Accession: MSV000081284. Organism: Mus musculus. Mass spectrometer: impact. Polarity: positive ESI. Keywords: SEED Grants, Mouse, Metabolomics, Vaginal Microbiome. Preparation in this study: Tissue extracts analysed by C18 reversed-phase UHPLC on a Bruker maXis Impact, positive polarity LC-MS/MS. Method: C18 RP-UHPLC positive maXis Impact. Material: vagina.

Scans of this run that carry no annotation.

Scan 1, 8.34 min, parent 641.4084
301.2120, 36 | 638.3854, 19 | 639.3912, 220 | 641.4056, 1000

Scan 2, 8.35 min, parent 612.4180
474.2906, 51 | 475.2952, 60 | 612.4164, 1000

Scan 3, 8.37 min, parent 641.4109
639.3912, 169 | 641.4072, 1000

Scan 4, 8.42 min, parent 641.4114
339.2201, 52 | 357.2307, 22 | 556.3622, 11 | 638.3959, 15 | 639.3940, 212
641.4080, 1000

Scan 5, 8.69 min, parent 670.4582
669.4364, 126 | 669.7670, 109 | 670.1141, 41 | 670.4561, 1000 | 670.8754, 40

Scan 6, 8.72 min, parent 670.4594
669.3846, 22 | 669.7796, 41 | 670.1021, 32 | 670.2699, 27 | 670.4575, 1000
670.9590, 991

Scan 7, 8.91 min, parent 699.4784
184.0737, 33 | 226.9494, 110 | 311.2939, 504 | 312.2985, 121 | 313.3011, 25
450.8221, 24 | 674.4491, 30 | 696.6517, 121 | 697.6535, 114 | 699.4776, 1000

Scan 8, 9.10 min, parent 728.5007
117.0936, 35 | 184.0726, 94 | 320.8633, 56 | 388.8529, 57 | 460.8127, 39
728.4993, 1000

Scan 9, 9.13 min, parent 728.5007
175.1336, 28 | 184.0712, 28 | 679.4479, 21 | 726.1011, 23 | 728.4996, 1000

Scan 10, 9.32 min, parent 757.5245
184.0725, 190 | 216.9227, 30 | 226.9507, 60 | 553.3267, 25 | 577.5179, 31
757.5177, 1000

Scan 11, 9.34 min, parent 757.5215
184.0734, 126 | 216.9230, 21 | 226.9491, 36 | 757.5219, 1000

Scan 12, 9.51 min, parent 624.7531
477.9890, 44 | 540.0051, 112 | 558.0150, 36 | 622.0283, 1000 | 623.0314, 150
624.7484, 31

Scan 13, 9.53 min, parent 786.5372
158.9649, 31 | 184.0731, 604 | 185.0715, 21 | 226.9502, 63 | 330.8854, 24
398.8750, 37 | 420.8614, 31 | 466.8592, 47 | 490.8145, 27 | 534.8483, 25
540.7985, 31 | 603.5360, 69 | 604.5475, 29 | 605.5527, 75 | 606.5589, 32
624.8163, 22 | 766.5096, 32 | 786.5414, 1000

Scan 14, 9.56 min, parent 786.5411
90.9778, 22 | 146.9818, 31 | 184.0476, 23 | 184.0734, 351 | 226.9531, 56
398.8704, 26 | 420.8575, 36 | 534.8486, 19 | 540.7919, 18 | 603.5393, 30
605.5505, 66 | 626.7835, 18 | 766.5090, 19 | 767.1804, 17 | 786.5407, 1000

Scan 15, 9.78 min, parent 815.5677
120.9652, 24 | 184.0738, 249 | 185.0753, 19 | 207.9966, 68 | 610.7518, 16
627.5245, 16 | 628.5350, 32 | 812.5158, 19 | 813.6821, 17 | 815.5605, 1000

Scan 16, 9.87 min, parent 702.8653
90.9759, 127 | 158.9649, 149 | 184.0706, 43 | 226.9514, 1000 | 264.2673, 104
294.9409, 74 | 362.9295, 132 | 430.9102, 45 | 520.5106, 42 | 678.1158, 45

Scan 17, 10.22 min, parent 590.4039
90.9764, 43 | 142.9421, 30 | 158.9620, 32 | 184.8902, 170 | 216.9238, 51
226.9531, 55 | 252.8755, 158 | 320.8637, 90 | 322.8671, 32 | 587.5491, 103
588.5512, 92 | 590.4018, 1000

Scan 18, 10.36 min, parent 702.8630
90.9761, 77 | 129.9870, 33 | 158.9630, 230 | 226.9517, 1000 | 265.9641, 46
294.9370, 96 | 362.9268, 114 | 430.9104, 54 | 698.9868, 27 | 699.4840, 34
699.9833, 25

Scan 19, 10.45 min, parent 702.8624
90.9776, 56 | 158.9644, 216 | 226.9510, 1000 | 227.9520, 46 | 265.9639, 58
294.9364, 52 | 362.9268, 125 | 430.9136, 82 | 576.4961, 39

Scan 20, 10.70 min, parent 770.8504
90.9773, 86 | 129.9886, 37 | 158.9635, 154 | 226.9512, 1000 | 265.9634, 50
294.9407, 73 | 362.9260, 174 | 363.9297, 34 | 430.9126, 161 | 498.9005, 32

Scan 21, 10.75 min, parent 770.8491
90.9772, 33 | 129.9875, 35 | 158.9638, 160 | 226.9515, 1000 | 227.9558, 58
265.9627, 71 | 294.9391, 57 | 362.9270, 175 | 430.9137, 134 | 498.9028, 29
770.8447, 22

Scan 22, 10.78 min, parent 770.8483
90.9766, 49 | 129.9871, 26 | 158.9628, 163 | 226.9510, 1000 | 227.9528, 46
265.9615, 101 | 294.9383, 136 | 311.2946, 20 | 362.9265, 217 | 363.9342, 22
430.9101, 97 | 498.9001, 26 | 770.8465, 25

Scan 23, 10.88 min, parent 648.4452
90.9755, 64 | 129.9864, 57 | 158.9633, 129 | 200.9520, 29 | 226.9501, 292
243.9404, 39 | 265.9628, 44 | 304.9766, 42 | 348.9017, 33 | 648.4421, 1000

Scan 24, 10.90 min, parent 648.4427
90.9750, 25 | 107.9652, 23 | 129.9870, 24 | 158.9646, 85 | 226.9523, 186
242.9270, 20 | 243.9433, 38 | 420.8601, 25 | 648.4421, 1000

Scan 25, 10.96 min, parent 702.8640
90.9763, 118 | 129.9883, 28 | 158.9639, 266 | 226.9515, 1000 | 227.9568, 35
265.9644, 72 | 294.9383, 52 | 362.9273, 152 | 430.9172, 60

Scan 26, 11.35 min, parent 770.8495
90.9769, 60 | 129.9841, 28 | 158.9647, 143 | 226.9514, 1000 | 227.9553, 59
265.9624, 84 | 294.9384, 75 | 362.9258, 233 | 430.9122, 98 | 498.9037, 20

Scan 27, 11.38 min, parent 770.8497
90.9761, 30 | 158.9648, 180 | 226.9512, 1000 | 227.9552, 41 | 265.9615, 71
294.9402, 57 | 362.9261, 173 | 430.9116, 122

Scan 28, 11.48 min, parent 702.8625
90.9757, 88 | 129.9885, 33 | 158.9638, 269 | 226.9514, 1000 | 227.9527, 25
265.9630, 44 | 294.9400, 63 | 362.9251, 129 | 430.9114, 48

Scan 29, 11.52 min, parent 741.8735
90.9766, 117 | 129.9880, 372 | 158.9644, 246 | 197.9722, 125 | 200.9524, 50
226.9498, 975 | 228.9525, 45 | 265.9621, 1000 | 266.9670, 43 | 333.9500, 47
352.8367, 40 | 362.9229, 112 | 401.9379, 188 | 469.9210, 53 | 599.4982, 42
687.1487, 65

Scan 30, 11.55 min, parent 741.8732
90.9774, 78 | 129.9871, 256 | 158.9639, 199 | 197.9738, 143 | 226.9510, 717
265.9618, 1000 | 266.9698, 38 | 294.9391, 38 | 304.9776, 37 | 333.9503, 48
362.9249, 77 | 401.9380, 111 | 469.9373, 45 | 686.8060, 70 | 687.1266, 67
687.4622, 43

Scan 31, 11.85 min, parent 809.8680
90.9779, 95 | 129.9865, 157 | 158.9641, 266 | 197.9748, 112 | 226.9507, 961
228.9538, 35 | 265.9622, 1000 | 294.9393, 43 | 304.9724, 50 | 333.9440, 47
362.9241, 189 | 401.9352, 240 | 430.9125, 92 | 469.9217, 104 | 498.8983, 42

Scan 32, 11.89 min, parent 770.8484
90.9765, 45 | 129.9869, 20 | 158.9642, 190 | 226.9514, 1000 | 227.9554, 22
265.9617, 64 | 294.9393, 46 | 362.9252, 192 | 363.9305, 24 | 430.9121, 109

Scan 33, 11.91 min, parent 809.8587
90.9768, 58 | 129.9862, 192 | 158.9634, 268 | 197.9751, 43 | 226.9513, 1000
227.9544, 64 | 243.9344, 41 | 265.9627, 921 | 266.9653, 102 | 294.9388, 70
304.9705, 44 | 362.9262, 198 | 401.9347, 160 | 430.9156, 111 | 469.9259, 177

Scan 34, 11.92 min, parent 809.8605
90.9769, 69 | 129.9883, 158 | 158.9624, 246 | 197.9726, 86 | 216.9201, 41
226.9515, 941 | 227.9552, 56 | 265.9627, 1000 | 266.9700, 73 | 294.9377, 113
362.9278, 222 | 401.9391, 296 | 402.9387, 57 | 430.9179, 78 | 469.9249, 140

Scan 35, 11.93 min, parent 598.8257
90.9765, 307 | 129.9893, 48 | 158.9636, 486 | 226.9512, 1000 | 243.9420, 38
265.9599, 49 | 362.9302, 41

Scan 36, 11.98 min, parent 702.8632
90.9758, 68 | 129.9864, 27 | 158.9644, 226 | 226.9512, 1000 | 227.9545, 34
265.9634, 37 | 294.9385, 59 | 362.9258, 152 | 430.9166, 59

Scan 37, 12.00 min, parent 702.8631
90.9762, 100 | 158.9644, 242 | 226.9512, 1000 | 227.9542, 41 | 265.9640, 46
294.9391, 46 | 362.9254, 135 | 430.9109, 47

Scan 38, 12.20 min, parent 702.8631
90.9766, 67 | 158.9645, 254 | 226.9516, 1000 | 227.9555, 31 | 294.9378, 48
362.9263, 160 | 430.9122, 66

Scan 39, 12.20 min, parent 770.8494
90.9757, 38 | 158.9641, 130 | 226.9518, 1000 | 227.9553, 35 | 294.9381, 60
362.9263, 254 | 430.9117, 150 | 431.9186, 22 | 498.9004, 33
